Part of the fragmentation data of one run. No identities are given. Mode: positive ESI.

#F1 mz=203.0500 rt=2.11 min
{186.198, 13}
{185.081, 75}
{172.185, 52}
{159.157, 9}
{158.154, 51}
{143.096, 100}
{141.112, 3}
{133.163, 56}
{128.114, 10}
{121.067, 4}
{115.060, 18}
{100.133, 19}
{71.100, 3}
{70.030, 3}

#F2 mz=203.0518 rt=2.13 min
{185.095, 32}
{174.983, 4}
{172.150, 73}
{161.089, 4}
{159.178, 9}
{158.121, 100}
{146.098, 4}
{143.175, 31}
{137.080, 4}
{133.114, 20}
{115.111, 21}

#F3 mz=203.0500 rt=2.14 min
{188.070, 4}
{186.232, 13}
{185.235, 93}
{175.216, 10}
{172.163, 81}
{171.122, 8}
{159.125, 26}
{158.148, 42}
{157.030, 12}
{143.021, 100}
{132.106, 12}
{126.069, 10}
{116.149, 78}
{70.099, 5}

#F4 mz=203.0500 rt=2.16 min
{188.177, 5}
{185.095, 61}
{172.102, 100}
{166.957, 3}
{158.137, 48}
{156.803, 4}
{143.026, 76}
{133.141, 31}
{130.073, 7}
{113.131, 4}
{71.105, 5}
{70.102, 6}

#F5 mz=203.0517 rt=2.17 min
{186.065, 11}
{185.020, 52}
{173.004, 4}
{172.190, 100}
{158.092, 75}
{154.871, 10}
{143.057, 83}
{133.137, 20}
{126.109, 8}
{116.135, 68}
{83.058, 9}

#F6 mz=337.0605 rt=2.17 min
{293.119, 11}
{291.127, 15}
{279.141, 63}
{275.121, 7}
{247.136, 93}
{233.051, 20}
{221.078, 12}
{217.106, 65}
{204.013, 71}
{203.071, 100}
{178.049, 5}
{175.085, 25}
{138.085, 9}
{132.096, 8}

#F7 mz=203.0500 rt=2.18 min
{188.184, 9}
{186.104, 12}
{185.132, 72}
{175.146, 4}
{172.195, 82}
{160.147, 14}
{147.148, 6}
{143.079, 100}
{132.164, 9}
{128.159, 5}
{116.072, 42}
{114.061, 3}
{113.124, 8}
{100.118, 14}

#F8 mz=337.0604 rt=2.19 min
{293.134, 12}
{291.121, 11}
{279.127, 65}
{275.176, 7}
{247.131, 94}
{233.120, 21}
{221.106, 12}
{217.073, 62}
{204.030, 74}
{203.121, 100}
{175.093, 23}
{146.076, 5}
{138.115, 8}
{132.051, 8}

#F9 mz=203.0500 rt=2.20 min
{186.077, 5}
{185.107, 43}
{175.093, 11}
{172.188, 100}
{167.076, 6}
{161.020, 6}
{159.978, 4}
{159.177, 4}
{158.181, 98}
{143.022, 95}
{140.086, 6}
{133.122, 50}
{116.082, 64}
{113.136, 8}

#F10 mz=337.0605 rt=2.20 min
{293.126, 12}
{291.097, 11}
{279.125, 60}
{275.129, 7}
{247.099, 85}
{233.069, 18}
{221.119, 11}
{217.105, 62}
{204.059, 67}
{203.120, 100}
{175.081, 21}
{146.052, 4}
{138.119, 8}
{132.067, 7}

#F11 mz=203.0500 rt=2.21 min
{185.084, 39}
{175.132, 8}
{172.162, 100}
{161.119, 12}
{160.143, 4}
{159.163, 14}
{158.135, 70}
{157.142, 9}
{144.106, 7}
{143.082, 54}
{126.103, 5}
{116.091, 46}
{115.107, 21}
{84.077, 4}

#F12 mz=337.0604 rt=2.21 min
{293.211, 12}
{291.183, 11}
{279.153, 57}
{275.159, 5}
{247.139, 86}
{233.137, 21}
{221.110, 12}
{217.124, 60}
{204.059, 66}
{203.136, 100}
{175.110, 23}
{146.061, 5}
{138.144, 7}
{132.066, 8}

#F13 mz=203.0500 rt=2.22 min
{185.219, 64}
{175.045, 13}
{173.194, 5}
{172.152, 95}
{171.108, 7}
{160.160, 3}
{158.118, 54}
{150.097, 6}
{143.019, 100}
{133.168, 64}
{117.841, 5}
{116.110, 80}
{115.050, 47}
{111.096, 3}

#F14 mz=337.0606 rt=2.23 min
{293.142, 12}
{291.124, 10}
{279.124, 64}
{275.086, 7}
{247.123, 90}
{233.100, 21}
{221.096, 13}
{217.091, 64}
{204.010, 69}
{203.080, 100}
{175.081, 23}
{146.049, 5}
{138.083, 8}
{132.076, 8}

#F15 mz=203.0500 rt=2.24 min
{185.955, 17}
{185.025, 65}
{175.219, 11}
{172.188, 100}
{160.177, 6}
{159.078, 14}
{158.183, 92}
{157.170, 9}
{149.863, 7}
{144.124, 6}
{143.112, 84}
{125.141, 18}
{116.129, 57}
{113.112, 6}

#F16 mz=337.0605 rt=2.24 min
{293.135, 12}
{291.074, 12}
{279.105, 61}
{275.114, 6}
{247.112, 94}
{233.080, 20}
{221.059, 11}
{217.062, 64}
{204.009, 71}
{203.073, 100}
{175.089, 25}
{146.050, 5}
{138.099, 7}
{132.049, 8}

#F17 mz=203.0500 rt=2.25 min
{185.131, 90}
{175.126, 38}
{172.181, 100}
{161.166, 13}
{160.106, 20}
{159.202, 10}
{158.123, 76}
{150.085, 12}
{143.157, 55}
{133.144, 37}
{131.102, 12}
{125.126, 27}
{116.135, 78}
{115.106, 33}

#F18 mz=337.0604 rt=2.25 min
{293.118, 11}
{291.097, 9}
{279.087, 58}
{275.088, 7}
{247.108, 89}
{233.077, 20}
{221.074, 11}
{217.039, 63}
{204.012, 67}
{203.116, 100}
{175.048, 24}
{146.097, 4}
{138.045, 8}
{132.018, 7}

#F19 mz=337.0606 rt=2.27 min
{293.113, 12}
{291.136, 10}
{279.139, 63}
{275.119, 7}
{247.127, 92}
{233.104, 19}
{221.124, 12}
{217.087, 67}
{204.053, 72}
{203.105, 100}
{175.095, 24}
{146.068, 4}
{138.113, 7}
{132.033, 8}

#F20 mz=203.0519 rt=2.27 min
{186.080, 12}
{185.141, 73}
{175.164, 29}
{172.175, 100}
{167.169, 7}
{161.182, 7}
{159.108, 9}
{158.150, 89}
{146.085, 8}
{143.149, 69}
{133.136, 45}
{126.119, 15}
{125.079, 7}
{121.140, 16}

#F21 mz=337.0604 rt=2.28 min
{293.136, 10}
{291.123, 10}
{279.154, 68}
{275.133, 8}
{247.119, 92}
{233.102, 22}
{221.088, 13}
{217.072, 69}
{204.037, 73}
{203.123, 100}
{175.074, 26}
{146.054, 5}
{138.097, 8}
{132.070, 8}

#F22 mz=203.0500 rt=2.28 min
{188.093, 3}
{186.064, 4}
{185.027, 45}
{175.087, 21}
{172.149, 67}
{160.112, 15}
{159.171, 20}
{158.105, 100}
{143.161, 44}
{130.086, 4}
{121.117, 4}
{113.030, 3}
{105.057, 4}

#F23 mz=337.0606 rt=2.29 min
{293.164, 11}
{291.127, 11}
{279.157, 58}
{275.149, 7}
{247.129, 88}
{233.126, 20}
{221.104, 12}
{217.085, 63}
{204.040, 71}
{203.117, 100}
{178.035, 4}
{175.083, 23}
{138.181, 8}
{132.054, 7}

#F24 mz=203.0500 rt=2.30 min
{185.111, 83}
{174.966, 42}
{172.160, 100}
{161.164, 18}
{160.091, 38}
{159.054, 20}
{158.181, 69}
{142.979, 61}
{133.147, 23}
{125.072, 11}
{116.154, 63}
{102.138, 14}
{100.063, 39}
{88.113, 37}

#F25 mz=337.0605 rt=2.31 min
{293.130, 11}
{291.112, 8}
{279.101, 58}
{275.104, 6}
{247.077, 84}
{233.068, 20}
{221.087, 11}
{217.077, 62}
{204.004, 69}
{203.105, 100}
{177.978, 4}
{175.067, 26}
{138.066, 8}
{132.048, 8}

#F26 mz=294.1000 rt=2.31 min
{248.156, 11}
{247.136, 5}
{161.098, 74}
{160.108, 100}
{133.115, 9}
{132.126, 18}

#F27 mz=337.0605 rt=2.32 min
{293.144, 10}
{291.117, 10}
{279.126, 62}
{275.153, 7}
{247.121, 85}
{233.125, 17}
{221.087, 11}
{217.063, 65}
{204.025, 66}
{203.094, 100}
{175.082, 23}
{146.084, 5}
{138.178, 8}
{132.036, 8}

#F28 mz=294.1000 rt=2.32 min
{248.165, 10}
{247.153, 6}
{161.079, 59}
{160.089, 100}
{133.124, 7}
{132.097, 18}

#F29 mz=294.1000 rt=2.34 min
{248.138, 11}
{247.128, 6}
{161.043, 79}
{160.061, 100}
{133.083, 10}
{132.080, 18}

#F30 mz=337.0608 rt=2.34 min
{293.136, 11}
{291.103, 10}
{279.134, 58}
{275.122, 6}
{247.845, 4}
{247.115, 81}
{233.105, 20}
{221.086, 12}
{217.101, 61}
{204.044, 70}
{203.099, 100}
{175.085, 24}
{138.085, 8}
{132.072, 7}

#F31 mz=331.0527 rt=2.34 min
{287.819, 4}
{287.110, 100}
{285.117, 4}
{273.262, 6}
{271.142, 4}
{269.040, 25}
{253.126, 3}
{225.053, 11}
{198.100, 4}

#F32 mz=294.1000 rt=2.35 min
{248.174, 9}
{247.121, 7}
{161.067, 66}
{160.090, 100}
{133.100, 7}
{132.105, 17}

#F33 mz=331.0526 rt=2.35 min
{287.116, 100}
{285.100, 6}
{273.084, 8}
{271.123, 4}
{269.069, 33}
{255.119, 3}
{253.120, 6}
{225.149, 15}
{198.087, 5}

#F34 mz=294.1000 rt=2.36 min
{248.144, 11}
{247.175, 6}
{161.083, 78}
{160.068, 100}
{133.094, 11}
{132.104, 18}

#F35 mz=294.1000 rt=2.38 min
{248.162, 11}
{247.110, 5}
{161.068, 77}
{160.081, 100}
{133.095, 12}
{132.113, 18}

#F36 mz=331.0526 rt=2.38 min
{313.308, 5}
{287.150, 100}
{269.101, 23}
{243.074, 4}
{225.029, 13}

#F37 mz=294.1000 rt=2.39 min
{248.155, 9}
{247.133, 8}
{161.068, 57}
{160.096, 100}
{133.069, 7}
{132.091, 19}

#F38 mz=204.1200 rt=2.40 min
{145.031, 82}
{144.182, 6}
{85.072, 100}
{60.103, 13}

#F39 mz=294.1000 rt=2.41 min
{248.113, 11}
{247.119, 7}
{161.065, 71}
{160.107, 100}
{133.091, 10}
{132.119, 19}

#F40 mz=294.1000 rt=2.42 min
{248.158, 10}
{247.115, 6}
{161.055, 77}
{160.054, 100}
{133.117, 10}
{132.089, 18}

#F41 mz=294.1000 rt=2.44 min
{248.188, 10}
{247.146, 7}
{161.086, 71}
{160.093, 100}
{133.102, 10}
{132.093, 18}

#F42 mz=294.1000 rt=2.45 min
{248.104, 9}
{247.131, 5}
{161.032, 73}
{160.059, 100}
{133.057, 10}
{132.083, 20}

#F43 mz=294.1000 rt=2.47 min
{248.124, 13}
{247.101, 6}
{161.041, 76}
{160.066, 100}
{133.068, 10}
{132.059, 17}

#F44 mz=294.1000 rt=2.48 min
{248.176, 12}
{247.141, 6}
{161.070, 85}
{160.077, 100}
{133.120, 10}
{132.124, 19}

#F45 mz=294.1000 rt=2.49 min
{248.109, 9}
{247.134, 6}
{161.069, 61}
{160.081, 100}
{133.094, 8}
{132.087, 17}

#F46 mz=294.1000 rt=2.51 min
{248.190, 11}
{247.155, 6}
{161.068, 69}
{160.080, 100}
{133.078, 9}
{132.104, 18}

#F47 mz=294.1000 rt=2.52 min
{248.141, 13}
{247.141, 6}
{161.053, 87}
{160.065, 100}
{133.114, 11}
{132.098, 19}

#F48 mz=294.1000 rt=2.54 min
{248.143, 11}
{247.145, 7}
{161.078, 79}
{160.070, 100}
{133.101, 10}
{132.102, 18}

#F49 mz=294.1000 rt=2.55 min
{248.121, 11}
{247.119, 6}
{161.044, 76}
{160.065, 100}
{133.070, 9}
{132.091, 19}

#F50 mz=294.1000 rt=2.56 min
{248.145, 15}
{247.139, 6}
{161.061, 92}
{160.103, 100}
{133.122, 12}
{132.126, 18}

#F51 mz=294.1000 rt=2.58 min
{248.153, 8}
{247.076, 7}
{161.047, 54}
{160.069, 100}
{133.099, 8}
{132.074, 17}

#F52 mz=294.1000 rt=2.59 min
{248.119, 9}
{247.144, 7}
{161.059, 65}
{160.062, 100}
{133.100, 9}
{132.094, 17}

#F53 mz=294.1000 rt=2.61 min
{248.144, 6}
{247.136, 8}
{161.072, 44}
{160.077, 100}
{133.126, 6}
{132.096, 17}

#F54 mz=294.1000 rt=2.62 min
{248.112, 11}
{247.115, 6}
{161.057, 74}
{160.099, 100}
{133.081, 10}
{132.073, 16}

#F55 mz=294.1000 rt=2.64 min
{248.205, 11}
{247.134, 7}
{161.079, 64}
{160.068, 100}
{133.086, 7}
{132.069, 17}

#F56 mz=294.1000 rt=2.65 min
{248.143, 10}
{247.127, 6}
{161.065, 79}
{160.059, 100}
{133.087, 9}
{132.083, 17}

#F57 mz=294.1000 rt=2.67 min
{248.143, 12}
{247.141, 6}
{161.060, 80}
{160.073, 100}
{133.102, 11}
{132.088, 18}

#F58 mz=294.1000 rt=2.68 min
{248.151, 11}
{247.123, 7}
{161.037, 71}
{160.056, 100}
{133.088, 10}
{132.067, 18}

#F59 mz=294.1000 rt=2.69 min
{248.143, 9}
{247.141, 8}
{161.062, 66}
{160.052, 100}
{133.085, 9}
{132.106, 18}

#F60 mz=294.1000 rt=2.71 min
{248.163, 9}
{247.147, 7}
{161.053, 62}
{160.069, 100}
{133.084, 8}
{132.092, 18}

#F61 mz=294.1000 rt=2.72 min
{248.108, 11}
{247.124, 7}
{161.047, 81}
{160.060, 100}
{133.063, 10}
{132.099, 19}

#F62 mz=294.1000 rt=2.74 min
{248.132, 10}
{247.156, 7}
{161.049, 72}
{160.070, 100}
{133.095, 10}
{132.095, 18}

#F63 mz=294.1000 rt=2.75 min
{248.127, 9}
{247.122, 7}
{161.058, 65}
{160.078, 100}
{133.103, 9}
{132.122, 19}

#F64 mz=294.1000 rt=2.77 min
{248.149, 10}
{247.173, 7}
{161.069, 64}
{160.074, 100}
{133.104, 9}
{132.103, 18}

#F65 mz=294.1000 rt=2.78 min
{248.128, 7}
{247.143, 7}
{161.064, 52}
{160.095, 100}
{133.083, 6}
{132.093, 18}

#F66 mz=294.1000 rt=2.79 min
{248.148, 9}
{247.138, 7}
{161.072, 61}
{160.069, 100}
{133.070, 7}
{132.087, 20}

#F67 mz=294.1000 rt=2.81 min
{248.173, 11}
{247.193, 7}
{161.104, 72}
{160.097, 100}
{133.124, 8}
{132.123, 19}

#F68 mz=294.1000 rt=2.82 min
{248.091, 7}
{247.152, 8}
{161.052, 40}
{160.074, 100}
{133.102, 6}
{132.077, 17}

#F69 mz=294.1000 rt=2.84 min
{248.157, 10}
{247.123, 6}
{161.059, 73}
{160.092, 100}
{133.100, 10}
{132.097, 20}

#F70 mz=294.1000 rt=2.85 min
{248.185, 9}
{247.113, 7}
{161.066, 63}
{160.053, 100}
{133.101, 8}
{132.091, 18}

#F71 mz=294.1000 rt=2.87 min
{248.116, 9}
{247.103, 8}
{161.032, 65}
{160.007, 100}
{133.051, 9}
{132.039, 20}

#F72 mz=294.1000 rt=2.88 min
{248.159, 8}
{247.076, 8}
{161.045, 49}
{160.061, 100}
{133.063, 7}
{132.072, 18}

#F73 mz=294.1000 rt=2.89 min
{248.158, 8}
{247.175, 8}
{161.081, 57}
{160.087, 100}
{133.121, 7}
{132.091, 20}

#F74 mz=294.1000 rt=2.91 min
{248.171, 9}
{247.165, 7}
{161.083, 58}
{160.095, 100}
{133.134, 8}
{132.123, 18}

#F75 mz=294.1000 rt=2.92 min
{248.147, 10}
{247.106, 7}
{161.097, 70}
{160.103, 100}
{133.087, 10}
{132.100, 19}

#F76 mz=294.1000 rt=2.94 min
{248.148, 7}
{247.127, 7}
{161.073, 50}
{160.076, 100}
{133.098, 7}
{132.092, 16}

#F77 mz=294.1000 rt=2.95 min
{248.122, 9}
{247.131, 7}
{161.060, 59}
{160.099, 100}
{133.080, 7}
{132.088, 18}

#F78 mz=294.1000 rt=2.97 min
{248.131, 9}
{247.149, 7}
{161.046, 71}
{160.054, 100}
{133.073, 8}
{132.067, 16}

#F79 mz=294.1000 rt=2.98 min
{248.133, 12}
{247.129, 6}
{161.067, 79}
{160.121, 100}
{133.110, 9}
{132.092, 18}

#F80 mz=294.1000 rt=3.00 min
{248.140, 12}
{247.128, 5}
{161.024, 73}
{160.057, 100}
{133.077, 10}
{132.103, 19}

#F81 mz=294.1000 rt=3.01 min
{248.151, 10}
{247.126, 7}
{161.051, 68}
{160.082, 100}
{133.094, 8}
{132.087, 18}

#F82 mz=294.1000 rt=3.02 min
{248.159, 7}
{247.185, 9}
{161.075, 47}
{160.051, 100}
{133.111, 6}
{132.099, 16}

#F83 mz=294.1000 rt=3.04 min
{248.182, 13}
{247.128, 6}
{161.058, 81}
{160.062, 100}
{133.087, 10}
{132.097, 19}

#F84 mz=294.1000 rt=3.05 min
{248.169, 11}
{247.162, 6}
{161.085, 74}
{160.079, 100}
{133.090, 9}
{132.096, 19}

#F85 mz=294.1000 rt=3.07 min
{248.139, 8}
{247.143, 8}
{161.034, 50}
{160.082, 100}
{133.091, 7}
{132.079, 16}

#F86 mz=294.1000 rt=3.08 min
{248.180, 11}
{247.162, 5}
{161.081, 78}
{160.086, 100}
{133.130, 10}
{132.119, 17}

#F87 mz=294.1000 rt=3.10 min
{248.091, 7}
{247.093, 7}
{161.042, 46}
{160.064, 100}
{133.111, 6}
{132.065, 17}

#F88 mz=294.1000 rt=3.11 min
{248.077, 9}
{247.079, 6}
{161.035, 66}
{160.076, 100}
{133.097, 9}
{132.089, 19}

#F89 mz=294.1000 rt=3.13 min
{248.106, 11}
{247.117, 6}
{161.059, 73}
{160.095, 100}
{133.095, 9}
{132.097, 18}

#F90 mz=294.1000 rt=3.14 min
{248.106, 12}
{247.118, 6}
{161.062, 86}
{160.049, 100}
{133.081, 11}
{132.090, 20}

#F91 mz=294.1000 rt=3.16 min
{248.112, 7}
{247.077, 7}
{161.036, 48}
{160.040, 100}
{133.071, 6}
{132.062, 18}

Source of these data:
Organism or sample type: Homo sapiens
MS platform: LTQ Orbitrap Velos (Thermo Scientific)
Material: maternal plasma
Dataset: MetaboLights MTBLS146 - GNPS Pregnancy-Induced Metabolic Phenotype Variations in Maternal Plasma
